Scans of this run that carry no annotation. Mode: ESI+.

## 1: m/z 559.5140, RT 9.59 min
++++ (over 70%): 559.5164. +++ (30 to 70%): 90.9747 158.9634 226.9535. ++ (10 to 30%): 216.9213 264.2793 286.9878 322.9687 420.8885. + (up to 10%): 82.9273 170.0300 176.9767 200.9605 222.9733 252.9617 326.8951 340.7863 370.1612 388.7475 404.9095 423.8983 557.2676.

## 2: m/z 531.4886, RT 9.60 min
++++ (over 70%): 531.4866. +++ (30 to 70%): 226.9528. ++ (10 to 30%): 90.9753 158.9654. + (up to 10%): 147.0153 176.9773 182.8939 200.9533 227.9556 256.9633 258.9536 280.8755 306.2620 310.9754 326.9072 338.9503 362.9320 363.9296 395.0070 400.8698 514.9578.

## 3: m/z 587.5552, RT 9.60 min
++++ (over 70%): 587.5508. ++ (10 to 30%): 216.9310 226.9514. + (up to 10%): 90.9759 130.9703 153.0561 158.9624 184.9489 216.8925 256.9110 351.8944 373.0573 379.9160 446.7264 499.2190 502.0032 518.3402 526.3209 544.1591 549.0084 584.8871 585.4779.

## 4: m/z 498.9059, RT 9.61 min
++++ (over 70%): 158.9628 226.9522. ++ (10 to 30%): 90.9761 133.9753 184.8899 190.9077 200.9503 227.9555 281.1439 294.9489 496.3299. + (up to 10%): 191.8962 217.1217 261.0586 290.9713 295.8956 362.9281 430.9033 431.8691 436.9456 457.2776 495.3885.

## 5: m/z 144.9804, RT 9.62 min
++++ (over 70%): 121.9661. ++ (10 to 30%): 131.9629 144.9824. + (up to 10%): 123.9656.

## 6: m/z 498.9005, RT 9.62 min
++++ (over 70%): 226.9505. +++ (30 to 70%): 158.9654. ++ (10 to 30%): 227.9502 284.8120 362.9343 496.3247 496.8351. + (up to 10%): 87.9763 89.0589 90.9767 104.0896 119.9764 184.8906 191.0317 216.9246 252.8770 285.8108 427.0259 431.3257 479.4552 496.4015 497.1978.

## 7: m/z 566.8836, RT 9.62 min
++++ (over 70%): 226.9539. +++ (30 to 70%): 158.9657 282.2827 362.9281. ++ (10 to 30%): 76.9802 200.9552 226.9948 294.9394 310.3149. + (up to 10%): 80.9458 194.0794 213.1047 227.9594 250.0782 258.8656 279.0461 295.1533 300.3001 346.8705 363.9304 385.2251 437.1820.

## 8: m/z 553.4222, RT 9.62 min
++++ (over 70%): 550.6315. +++ (30 to 70%): 551.6341. + (up to 10%): 90.9759 184.8886 216.9234 226.9454 248.9377 268.8417 298.3475 299.3443 300.3578 315.8693 325.2128 352.9029 358.9555 413.8610 420.8936 550.3333 550.5071 551.2978 551.3698 551.5227.

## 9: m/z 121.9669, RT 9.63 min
++++ (over 70%): 121.9666. + (up to 10%): 110.0168.

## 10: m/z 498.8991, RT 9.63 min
++++ (over 70%): 226.9544. +++ (30 to 70%): 158.9638. ++ (10 to 30%): 90.9767 294.9368 362.9246. + (up to 10%): 88.9932 132.9856 159.9698 190.9709 191.9080 193.0411 224.8794 231.0609 284.1053 284.8123 295.8945 311.1159 320.8591 365.1435 475.3940 496.3378 496.8305.

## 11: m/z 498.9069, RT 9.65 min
++++ (over 70%): 158.9641 226.9531. +++ (30 to 70%): 90.9763. ++ (10 to 30%): 101.0719 184.8954 365.8952. + (up to 10%): 107.9672 136.9617 184.8690 216.9193 222.9580 231.9341 233.1404 294.9354 363.9237 364.9800 397.4000 429.8643 496.8316 497.2725 497.3410 497.3817.

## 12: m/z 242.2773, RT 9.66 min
++++ (over 70%): 90.9758. +++ (30 to 70%): 85.0995 107.9676 146.0969 158.9596 172.9816 175.0393 184.9671 186.1247 200.0824 210.1276.

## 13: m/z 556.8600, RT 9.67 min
++++ (over 70%): 216.9225. +++ (30 to 70%): 90.9768 322.9768 350.9177 352.8935 353.7958 354.8950 553.6506 554.3924 554.8738. ++ (10 to 30%): 80.9483 120.0065 158.9597 284.8159 307.2395 363.0924 420.8833 421.7873 507.8461 538.5184 554.3354 555.0074.

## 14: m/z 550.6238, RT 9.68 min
++++ (over 70%): 550.6290. + (up to 10%): 82.9472 90.9755 107.0884 122.9781 137.0558 158.9658 184.8910 216.9204 225.0029 238.9657 243.9322 285.1091 293.1685 296.2271 298.3507 312.9713 317.8754 326.2211 381.0123 534.1940 547.2997.

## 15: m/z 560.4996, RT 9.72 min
++++ (over 70%): 226.9504. +++ (30 to 70%): 90.9768 158.9664. ++ (10 to 30%): 120.9867 177.0362 184.8916 227.9632 286.9959 310.3070 326.8770 419.0682 421.2349 432.3971 457.2891 480.5327 490.9953 515.3271 519.0019 520.5008. + (up to 10%): 209.0761 228.9557 255.1324.

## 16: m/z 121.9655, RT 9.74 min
++++ (over 70%): 121.9646. + (up to 10%): 100.5056.

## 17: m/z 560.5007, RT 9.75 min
++++ (over 70%): 560.5013. ++ (10 to 30%): 226.9486. + (up to 10%): 90.9763 158.9654 184.8924 200.9606 218.9245 239.9744 243.9385 250.1918 260.9792 264.2655 282.2734 322.9624 326.8645 326.9081 419.0120 424.9501 444.7343 493.7615 514.3499 518.9836.

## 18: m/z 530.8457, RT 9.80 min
++++ (over 70%): 226.9505. ++ (10 to 30%): 90.9783 158.9631 362.9275. + (up to 10%): 87.9802 159.9686 190.0316 200.9561 216.9196 227.9604 259.0068 260.9564 295.9417 307.0133 361.1023 393.0069 393.1471 421.2245 463.9297 482.7596 527.5261 529.0149.

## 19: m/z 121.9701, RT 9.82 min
++++ (over 70%): 121.9680. + (up to 10%): 121.0865 122.0669 122.0916.

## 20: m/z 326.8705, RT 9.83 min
++++ (over 70%): 90.9750 158.9644. ++ (10 to 30%): 159.9725. + (up to 10%): 104.9977 120.9868 132.9868 176.9362 177.0480 190.8976 190.9676 191.9077 203.0566 216.9194 240.8746 243.8859 244.8908 251.9147 259.0825 262.8893 281.8938 286.9000 286.9955.

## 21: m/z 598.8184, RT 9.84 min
++++ (over 70%): 226.9532. +++ (30 to 70%): 158.9657. ++ (10 to 30%): 90.9739 294.9361 362.9278 430.9105. + (up to 10%): 80.9524 256.2632 256.9853 257.9193 292.0926 292.2289 295.9299 296.8683 311.0862 363.9297 393.1169 394.8927 435.1832 465.2017 596.6116 596.9863.

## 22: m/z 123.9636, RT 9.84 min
++++ (over 70%): 83.0613. +++ (30 to 70%): 110.0858 123.9633.

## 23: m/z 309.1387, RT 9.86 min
++++ (over 70%): 309.1342. ++ (10 to 30%): 172.9798 203.1066 250.1336. + (up to 10%): 90.9716 106.9512 107.9679 125.0542 175.0356 192.1401 237.1499 241.0052 268.9956 276.1777.

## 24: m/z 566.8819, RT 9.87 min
++++ (over 70%): 226.9534. +++ (30 to 70%): 158.9629 294.9397 362.9283 430.9252. ++ (10 to 30%): 90.9771 227.9562 264.2779 282.2887 300.2906 310.3163 311.2992 364.9236. + (up to 10%): 210.8255 261.0158 265.9755 275.0831 409.0155 430.8911 431.9182 535.9169 563.4874.

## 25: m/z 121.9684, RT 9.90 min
++++ (over 70%): 121.9653. + (up to 10%): 121.0747 122.0656 122.0978.

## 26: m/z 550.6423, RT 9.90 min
++++ (over 70%): 298.3473. ++ (10 to 30%): 80.9490 90.9771 107.9687 156.0777 158.9633 192.0722 243.9428 299.3364 345.2057 368.9606 376.2300 397.0005 414.9215 421.2215 461.0759 487.0406 502.0066 518.1910 522.1851 547.4438 548.6172.

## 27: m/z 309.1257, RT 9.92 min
++++ (over 70%): 158.9630. +++ (30 to 70%): 81.0748 82.9439 90.9626 107.9655 175.0297 240.9645 307.1691.

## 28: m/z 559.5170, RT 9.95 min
++++ (over 70%): 559.5132. +++ (30 to 70%): 226.9536. ++ (10 to 30%): 158.9628 284.9832. + (up to 10%): 90.9787 162.9954 169.0218 183.8607 221.0707 222.9363 281.2743 284.8165 304.9568 322.9875 352.8926 358.9180 364.0135 406.9505 420.8892 437.0205 523.0095 557.0164.

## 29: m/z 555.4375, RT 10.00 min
++++ (over 70%): 555.4334. +++ (30 to 70%): 226.9518 552.6389 553.3295 553.8491. ++ (10 to 30%): 90.9758 158.9639 198.9783 216.9271 218.9117 237.1090 273.1782 274.0173 284.9039 299.2002 327.2286 337.0303 352.9025 420.8883 515.2674. + (up to 10%): 125.9629 457.0132.

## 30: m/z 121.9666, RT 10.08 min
++++ (over 70%): 121.9663. + (up to 10%): 100.9495 103.9423 107.0579.

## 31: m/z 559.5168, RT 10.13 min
++++ (over 70%): 559.5228. +++ (30 to 70%): 158.9637 226.9521. ++ (10 to 30%): 90.9768 420.7953. + (up to 10%): 121.1003 164.0985 200.9515 208.9098 216.9052 216.9293 222.9753 252.9626 264.2653 295.9030 311.1541 422.8711 425.2047 490.0063 507.3523 515.2617 557.4885.

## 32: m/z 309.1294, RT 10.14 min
++++ (over 70%): 309.1288. ++ (10 to 30%): 90.9764. + (up to 10%): 80.9504 132.9626 193.1342 241.0437 245.1325 262.1976 285.0212 291.1166 307.1866 307.2209.

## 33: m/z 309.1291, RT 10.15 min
++++ (over 70%): 309.1335. ++ (10 to 30%): 158.9661. + (up to 10%): 83.0823 90.9748 123.1175 126.1320 175.0308 190.9908 224.1674 243.9422 289.1378 307.2276.

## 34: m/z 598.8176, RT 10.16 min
++++ (over 70%): 226.9515. +++ (30 to 70%): 158.9629 362.9263. ++ (10 to 30%): 90.9746 184.8936 294.9429 430.9114. + (up to 10%): 120.9868 135.0000 183.1742 217.0114 220.9871 255.0547 333.0977 336.9207 362.8808 364.9399 389.1493 462.9587 530.9177 595.4073 596.6110.

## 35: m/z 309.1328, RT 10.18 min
++++ (over 70%): 309.1328. ++ (10 to 30%): 150.0121. + (up to 10%): 90.9761 117.0707 139.0564 158.9649 159.9722 162.9060 172.9797 175.0344 240.1059 269.2983 270.2814 307.1404 307.1766.

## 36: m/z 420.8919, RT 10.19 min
++++ (over 70%): 216.9219 226.9518. ++ (10 to 30%): 158.9637 212.9836 218.8992 218.9228 221.0540 236.9386 284.8173 284.9015 305.0042 321.1057 406.0421 419.2875. + (up to 10%): 80.9469 146.9823 191.1400 222.9016 283.1122 312.3035 322.1402 364.3855.

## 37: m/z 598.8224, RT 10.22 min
++++ (over 70%): 226.9510. +++ (30 to 70%): 158.9642 362.9245. ++ (10 to 30%): 90.9757 294.9400 430.9088. + (up to 10%): 87.0414 132.9849 166.9288 168.0340 259.0033 289.9678 291.9926 294.9982 314.2865 326.9451 336.9212 399.9216 484.9639 537.0158 559.0003 595.3840.

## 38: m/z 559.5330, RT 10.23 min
++++ (over 70%): 158.9650 226.9512. +++ (30 to 70%): 90.9763 352.7986 352.9009 557.4489. ++ (10 to 30%): 120.9826 162.9971 177.1127 198.0733 200.9460 216.9262 219.0950 252.8785 295.9495 330.2521 388.7243 420.9735 422.9675 477.7217 515.3469 557.5136.

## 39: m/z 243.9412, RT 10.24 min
++++ (over 70%): 242.2848. ++ (10 to 30%): 107.9668. + (up to 10%): 90.9759 106.9516 155.1836 199.9804 213.8782 242.1782.

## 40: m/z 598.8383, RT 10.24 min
++++ (over 70%): 226.9542. +++ (30 to 70%): 158.9645. ++ (10 to 30%): 90.9758 120.9875 294.9420 362.9293 430.9115 528.8640. + (up to 10%): 197.0898 200.9485 214.1585 225.0881 251.9378 294.6754 324.9868 336.9374 362.8636 393.2003 443.1894 461.0393 528.9568 597.1872.

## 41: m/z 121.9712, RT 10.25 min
++++ (over 70%): 121.9651. ++ (10 to 30%): 122.0975. + (up to 10%): 121.8191 122.0763 122.2414.

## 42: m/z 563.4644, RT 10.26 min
++++ (over 70%): 226.9516. +++ (30 to 70%): 158.9639 561.3273. ++ (10 to 30%): 90.9741 282.2789 294.9390 362.9290 430.9164 560.5209 561.3984 563.4607. + (up to 10%): 95.1166 156.9476 192.0242 200.9507 223.0930 310.3101 358.9350 361.0067 399.0099 530.5159 561.5302.

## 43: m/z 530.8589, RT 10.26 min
++++ (over 70%): 226.9513. +++ (30 to 70%): 90.9769 158.9640. + (up to 10%): 120.9881 135.0037 186.9138 227.9425 243.0867 270.9715 294.9419 298.9922 299.1028 326.9025 326.9327 336.8048 358.9576 359.0208 360.9450 362.9276 446.9711 466.9016 511.9532.

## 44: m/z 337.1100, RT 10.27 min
++++ (over 70%): 337.1086. ++ (10 to 30%): 135.0020. + (up to 10%): 133.8347 139.9899 140.9766 156.1395 179.1120 199.1240 203.0547 219.0968 222.1114 234.2204 268.9924 335.0006 335.2224.

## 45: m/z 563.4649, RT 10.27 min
++++ (over 70%): 226.9551. +++ (30 to 70%): 158.9640 362.9292 561.3300. ++ (10 to 30%): 90.9788 430.9143 560.5225 561.5263. + (up to 10%): 97.0991 107.9716 148.0124 226.9193 232.9148 282.2853 294.9414 300.3112 326.8744 332.8871 340.9611 392.9955 522.9722 561.4067.

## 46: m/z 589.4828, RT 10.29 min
++++ (over 70%): 587.5474. ++ (10 to 30%): 352.8994 589.4884. + (up to 10%): 90.9755 146.9941 184.8904 196.1034 207.9702 208.9782 216.9204 271.0144 286.9970 298.9590 318.9461 318.9962 339.2780 420.8926 454.1889 454.9917 463.6901 546.9514 586.5660.

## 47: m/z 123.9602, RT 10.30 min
++++ (over 70%): 83.0573 116.9745. +++ (30 to 70%): 107.0594.

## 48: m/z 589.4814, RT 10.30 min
++++ (over 70%): 587.5504. ++ (10 to 30%): 226.9568 589.4818. + (up to 10%): 146.9992 158.9584 184.8734 185.8859 216.9240 218.9199 226.9149 227.9672 285.2519 289.0114 292.3023 320.9495 386.1132 508.9605 519.2238 520.9435 522.9377 585.9971 587.2029.

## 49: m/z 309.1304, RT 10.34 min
++++ (over 70%): 309.1299. ++ (10 to 30%): 107.9682 307.1542 307.2807. + (up to 10%): 87.9754 90.9682 124.0844 158.9619 168.0397 242.1455 242.8914 243.0504 243.9487 268.9979 270.0030 300.0006.

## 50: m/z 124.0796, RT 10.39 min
++++ (over 70%): 83.0612. +++ (30 to 70%): 83.0444 96.0784.

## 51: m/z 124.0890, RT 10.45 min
++++ (over 70%): 124.0867. + (up to 10%): 115.9602.

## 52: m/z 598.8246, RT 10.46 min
++++ (over 70%): 226.9518. +++ (30 to 70%): 158.9666 362.9238. ++ (10 to 30%): 90.9774 294.9382. + (up to 10%): 132.9849 164.9212 223.9555 293.0774 311.2961 328.2363 361.9070 368.8497 375.9843 392.8837 430.9166 431.9402 532.8436 560.9955 580.0593 596.0011 596.6071.

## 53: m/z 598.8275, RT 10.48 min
++++ (over 70%): 226.9521. +++ (30 to 70%): 362.9244. ++ (10 to 30%): 158.9616 195.9738 213.9888 227.9602 294.9404 430.9182. + (up to 10%): 90.9726 271.0952 292.9862 311.3146 348.9726 362.8517 363.9359 432.8743 465.0161 530.8479 577.5415 578.9744 596.3893 597.0438.

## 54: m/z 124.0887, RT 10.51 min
++++ (over 70%): 124.0876. + (up to 10%): 83.0609.

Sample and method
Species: Homo sapiens
Instrument: impact
Material: feces
Clinical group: healthy
Time: day 12
Extract: ethanol-water (9:1)
Method: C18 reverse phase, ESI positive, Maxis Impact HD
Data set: Malawi Legume Study
Repository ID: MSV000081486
